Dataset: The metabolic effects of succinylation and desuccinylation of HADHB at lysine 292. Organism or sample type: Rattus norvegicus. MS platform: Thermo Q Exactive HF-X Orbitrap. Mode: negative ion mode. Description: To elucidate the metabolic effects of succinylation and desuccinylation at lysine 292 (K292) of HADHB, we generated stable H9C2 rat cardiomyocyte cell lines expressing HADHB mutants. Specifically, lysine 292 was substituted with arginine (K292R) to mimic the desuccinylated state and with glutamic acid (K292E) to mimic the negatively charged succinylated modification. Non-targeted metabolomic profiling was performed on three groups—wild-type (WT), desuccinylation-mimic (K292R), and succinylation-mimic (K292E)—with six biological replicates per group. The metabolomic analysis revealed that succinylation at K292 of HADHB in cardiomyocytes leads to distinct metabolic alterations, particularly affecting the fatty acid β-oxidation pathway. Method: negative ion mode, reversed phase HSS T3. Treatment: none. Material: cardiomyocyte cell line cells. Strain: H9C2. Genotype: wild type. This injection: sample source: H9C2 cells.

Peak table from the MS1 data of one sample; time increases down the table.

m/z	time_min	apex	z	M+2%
150.0077	7.05	6.1e5	-	-
85.0031	7.05	5.9e5	-	-
95.0240	7.05	5.4e5	-	-
114.9481	7.05	5.1e5	-	-
205.1594	7.06	2.2e6	-	-
115.0025	7.06	1.6e6	-	-
91.0292	7.06	1.6e6	-	-
406.2543	7.06	1.3e6	-	-
413.0352	7.06	1.2e6	-	-
319.2273	7.06	1.1e6	-	-
118.0500	7.06	1.0e6	-	-
161.0448	7.06	9.1e5	-	-
93.0081	7.06	7.0e5	-	-
137.0345	7.06	6.4e5	-	-
124.9539	7.06	5.0e5	-	-
294.9815	7.06	4.6e5	-	-
213.1857	7.07	5.1e6	-	-
446.9954	7.07	9.0e5	-	-
327.2889	7.07	6.0e5	-	-
350.8964	7.09	1.9e6	-	-
321.1735	7.09	9.8e5	-	-
352.8936	7.09	9.0e5	-	-
459.3272	7.09	7.4e5	-	-
453.2948	7.09	5.2e5	-	-
470.2022	7.09	5.2e5	-	-
489.2763	7.10	9.5e5	-	-
431.0313	7.10	8.6e5	-	-
505.0488	7.10	7.9e5	-	-
601.0448	7.10	5.7e5	-	-
155.0350	7.10	4.9e5	-	-
361.1862	7.11	4.6e6	1	-
244.9842	7.11	4.4e6	-	-
263.1645	7.11	3.6e6	-	-
337.1420	7.11	3.2e6	-	-
344.9778	7.11	2.9e6	-	-
411.0383	7.11	1.5e6	-	-
315.1386	7.11	1.4e6	-	-
339.1381	7.11	1.3e6	-	-
413.1389	7.11	1.1e6	-	-
194.9876	7.11	1.1e6	-	-
743.1906	7.11	1.0e6	-	-
700.5219	7.11	9.2e5	-	-
377.0789	7.11	8.5e5	-	-
559.0354	7.11	8.3e5	-	-
78.9580	7.11	7.2e5	-	-
282.9938	7.11	5.5e5	-	-
140.9928	7.11	5.3e5	-	-
273.1270	7.11	5.2e5	-	-
323.1341	7.11	4.7e5	-	-
81.2951	7.11	4.3e5	-	-
362.2354	7.12	4.4e6	1	-
313.1419	7.12	3.2e6	-	-
406.9482	7.12	9.4e5	-	-
235.1333	7.12	5.6e5	-	-
510.0191	7.12	4.7e5	-	-
131.0350	7.14	5.5e6	-	-
130.0400	7.14	4.6e6	-	-
157.0508	7.14	2.9e6	-	-
172.0618	7.14	2.6e6	-	-
118.0398	7.14	2.6e6	-	-
171.0664	7.14	2.1e6	-	-
120.0557	7.14	1.9e6	-	-
147.0665	7.14	1.7e6	-	-
213.0888	7.14	1.3e6	-	-
408.9465	7.14	7.0e5	-	-
818.5947	7.14	7.0e5	-	-
307.1211	7.14	6.6e5	-	-
379.0757	7.14	5.9e5	-	-
415.0336	7.14	5.2e5	-	-
329.2133	7.14	4.9e5	-	-
138.9694	7.14	4.7e5	-	-
335.2370	7.15	1.7e6	-	-
411.2295	7.15	7.5e5	-	-
384.9023	7.15	7.5e5	-	-
337.2348	7.15	5.0e5	-	-
444.2962	7.15	4.8e5	-	-
691.1033	7.15	4.2e5	-	-
382.9040	7.16	8.7e5	-	-
440.3415	7.17	4.7e6	1	-
415.2925	7.17	2.2e6	-	-
760.6418	7.17	2.1e6	-	-
759.6403	7.17	1.7e6	-	-
416.2987	7.17	1.4e6	-	-
425.3194	7.17	1.3e6	-	-
615.0986	7.17	1.0e6	-	-
426.3236	7.17	9.9e5	-	-
417.2875	7.17	9.8e5	-	-
342.2667	7.17	7.8e5	-	-
418.8632	7.17	4.8e5	-	-
299.2023	7.19	3.5e6	-	-
225.1848	7.19	2.4e6	1	-
573.0876	7.19	1.4e6	1	64
375.0342	7.19	1.0e6	1	-
378.3083	7.19	7.0e5	-	-
271.2093	7.20	3.2e6	-	-
281.1221	7.20	8.4e5	-	-
771.5231	7.21	2.1e6	-	-
466.3070	7.21	1.6e6	-	-
333.2215	7.21	1.4e6	1	30
450.3001	7.21	8.9e5	-	-
